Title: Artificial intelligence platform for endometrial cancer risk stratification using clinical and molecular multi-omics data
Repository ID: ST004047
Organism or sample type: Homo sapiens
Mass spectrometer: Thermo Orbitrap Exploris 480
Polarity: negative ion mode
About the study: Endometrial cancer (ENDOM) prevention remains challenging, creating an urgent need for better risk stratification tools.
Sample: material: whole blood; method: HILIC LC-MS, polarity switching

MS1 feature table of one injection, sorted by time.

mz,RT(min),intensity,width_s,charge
295.112,3.55,1.9e6,3,-
335.223,3.55,1.7e6,5,-
265.217,3.55,1.7e6,3,-
451.306,3.55,1.7e6,7,-
381.265,3.55,1.5e6,5,-
121.029,3.55,1.5e6,5,-
469.353,3.55,1.5e6,9,-
291.196,3.55,1.5e6,3,-
417.337,3.55,1.4e6,5,-
508.377,3.55,1.3e6,7,-
582.312,3.55,1.2e6,5,-
581.441,3.55,1.2e6,7,-
369.264,3.55,1.2e6,7,-
361.238,3.55,1.2e6,7,-
353.233,3.55,1.2e6,5,-
203.082,3.55,1.1e6,4,-
305.249,3.55,1.1e6,5,-
583.457,3.55,1.1e6,11,-
493.316,3.55,1.1e6,6,-
490.330,3.55,1.0e6,6,-
347.223,3.55,9.9e5,7,-
367.249,3.55,9.2e5,4,-
449.290,3.55,8.5e5,3,-
494.393,3.55,8.3e5,11,-
393.301,3.55,7.6e5,7,-
579.426,3.55,7.3e5,7,-
393.265,3.55,6.9e5,3,-
391.322,3.55,6.6e5,5,-
196.028,3.56,8.2e6,3,-
453.322,3.56,7.5e6,9,1
188.093,3.56,4.8e6,3,-
164.072,3.56,4.2e6,5,-
98.025,3.56,4.2e6,14,-
514.307,3.56,3.4e6,4,1
551.395,3.56,3.3e6,7,1
157.062,3.56,3.0e6,5,-
580.319,3.56,3.0e6,4,-
293.176,3.56,2.7e6,6,-
130.051,3.56,2.7e6,3,-
495.331,3.56,2.7e6,5,-
172.098,3.56,2.6e6,3,-
331.176,3.56,2.5e6,4,-
215.033,3.56,2.5e6,5,-
124.007,3.56,2.4e6,3,-
455.338,3.56,2.4e6,7,1
245.012,3.56,2.4e6,3,-
258.992,3.56,2.3e6,3,-
195.033,3.56,2.3e6,4,-
80.965,3.56,2.2e6,3,-
153.067,3.56,2.2e6,3,-
521.347,3.56,2.0e6,5,1
333.207,3.56,1.8e6,3,-
221.093,3.56,1.6e6,5,-
169.062,3.56,1.6e6,4,-
261.128,3.56,1.6e6,3,-
597.236,3.56,1.5e6,3,-
153.001,3.56,1.5e6,5,-
353.270,3.56,1.3e6,6,-
445.280,3.56,1.3e6,5,-
265.108,3.56,1.2e6,5,-
248.023,3.56,1.2e6,4,-
657.331,3.56,1.1e6,3,-
295.191,3.56,1.1e6,5,-
99.009,3.56,1.0e6,9,-
441.322,3.56,9.9e5,5,-
155.046,3.56,9.9e5,7,-
357.265,3.56,9.5e5,7,-
296.100,3.56,9.4e5,4,-
411.312,3.56,9.1e5,9,-
240.028,3.56,8.8e5,8,-
222.077,3.56,8.7e5,3,-
417.301,3.56,8.7e5,7,-
417.265,3.56,8.0e5,5,-
130.087,3.56,7.9e5,4,-
191.020,3.56,7.7e5,5,-
217.030,3.56,7.7e5,7,-
392.289,3.56,6.7e5,6,-
355.248,3.56,6.7e5,9,-
185.057,3.56,6.2e5,9,-
377.233,3.56,6.1e5,5,-
467.374,3.57,5.4e6,9,1
327.181,3.57,5.1e6,10,1
135.895,3.57,4.9e6,8,-
129.019,3.57,4.8e6,3,-
113.024,3.57,4.7e6,5,-
573.452,3.57,4.7e6,5,1
282.252,3.57,4.4e6,11,-
197.068,3.57,4.4e6,5,-
365.125,3.57,4.2e6,3,-
553.411,3.57,4.0e6,7,1
273.007,3.57,3.9e6,3,-
557.458,3.57,3.9e6,6,1
594.481,3.57,3.7e6,9,-
514.284,3.57,3.6e6,9,1
575.468,3.57,3.4e6,7,1
525.380,3.57,3.1e6,5,1
116.928,3.57,3.1e6,6,-
433.280,3.57,3.0e6,5,-
459.296,3.57,3.0e6,5,-
111.009,3.57,2.9e6,4,-
439.343,3.57,2.9e6,7,1
544.317,3.57,2.9e6,4,-
279.039,3.57,2.7e6,4,-
132.900,3.57,2.5e6,8,-
351.254,3.57,2.4e6,10,1
592.466,3.57,2.3e6,5,-
74.025,3.57,2.1e6,22,-
497.348,3.57,2.1e6,5,-
405.264,3.57,2.0e6,7,-
158.939,3.57,1.9e6,3,-
242.044,3.57,1.8e6,7,-
354.239,3.57,1.8e6,4,-
137.892,3.57,1.7e6,10,-
577.482,3.57,1.5e6,5,-
425.364,3.57,1.5e6,5,-
576.286,3.57,1.5e6,5,-
1079.673,3.57,1.5e6,3,-
518.393,3.57,1.5e6,8,-
501.395,3.57,1.5e6,6,-
85.029,3.57,1.5e6,5,-
503.411,3.57,1.4e6,7,-
220.101,3.57,1.4e6,3,-
71.014,3.57,1.4e6,7,-
523.363,3.57,1.3e6,10,-
520.408,3.57,1.3e6,8,-
448.351,3.57,1.3e6,9,-
379.249,3.57,1.3e6,5,-
555.424,3.57,1.3e6,7,-
141.980,3.57,1.3e6,5,-
297.243,3.57,1.3e6,8,-
425.327,3.57,1.2e6,7,-
527.395,3.57,1.2e6,11,-
115.004,3.57,1.2e6,4,-
174.041,3.57,1.2e6,5,-
604.319,3.57,1.2e6,5,-
546.315,3.57,1.1e6,5,-
136.035,3.57,1.1e6,6,-
485.384,3.57,1.1e6,10,-
604.235,3.57,1.0e6,5,-
381.251,3.57,1.0e6,5,-
307.072,3.57,1.0e6,3,-
88.004,3.57,9.7e5,7,-
435.348,3.57,9.7e5,5,-
550.383,3.57,9.6e5,8,-
567.389,3.57,9.4e5,5,-
529.426,3.57,9.2e5,7,-
565.375,3.57,9.0e5,9,-
86.025,3.57,8.8e5,9,-
523.436,3.57,8.8e5,9,-
590.450,3.57,8.5e5,4,-
513.416,3.57,7.9e5,5,-
885.549,3.58,8.5e6,5,1
208.065,3.58,7.9e6,3,-
1051.639,3.58,3.9e6,9,1
331.059,3.58,3.6e6,4,-
180.034,3.58,2.6e6,4,-
883.533,3.58,1.7e6,5,-
538.352,3.58,1.5e6,2,-
73.029,3.58,1.5e6,11,-
569.478,3.58,1.3e6,8,1
559.472,3.58,1.2e6,9,-
259.076,3.58,1.1e6,5,-
1077.661,3.58,1.1e6,7,-
549.452,3.58,1.1e6,7,-
550.411,3.58,1.0e6,9,-
492.377,3.58,9.5e5,6,-
499.363,3.58,9.0e5,13,-
326.197,3.58,8.6e5,11,-
547.437,3.58,8.3e5,9,-
433.332,3.58,8.2e5,11,-
1049.627,3.59,5.7e6,3,1
462.299,3.59,4.3e6,5,-
857.517,3.59,2.7e6,5,1
545.421,3.59,1.1e6,7,-
1076.641,3.59,8.8e5,8,-
269.212,3.59,8.3e5,3,-
568.466,3.59,7.7e5,5,-
277.217,3.59,5.9e5,8,-
126.905,3.59,5.7e5,7,-
534.357,3.60,1.8e6,5,1
628.360,3.60,1.6e6,5,-
604.295,3.60,1.4e6,4,-
85.004,3.60,5.6e5,26,-
603.305,3.61,1.7e6,5,-
101.024,3.61,1.4e6,23,-
1073.631,3.61,1.3e6,11,-
555.378,3.61,7.9e5,4,-
171.139,3.61,6.1e5,3,-
190.054,3.63,6.2e6,6,1
580.294,3.63,4.0e6,5,1
200.041,3.63,2.9e6,8,-
327.233,3.63,1.4e6,11,-
223.076,3.63,1.3e6,5,-
463.303,3.63,1.3e6,7,-
257.239,3.63,1.1e6,14,-
286.210,3.63,9.8e5,7,-
125.929,3.63,8.2e5,22,-
171.103,3.63,7.2e5,25,-
626.346,3.64,5.2e6,5,1
303.233,3.64,4.8e6,5,1
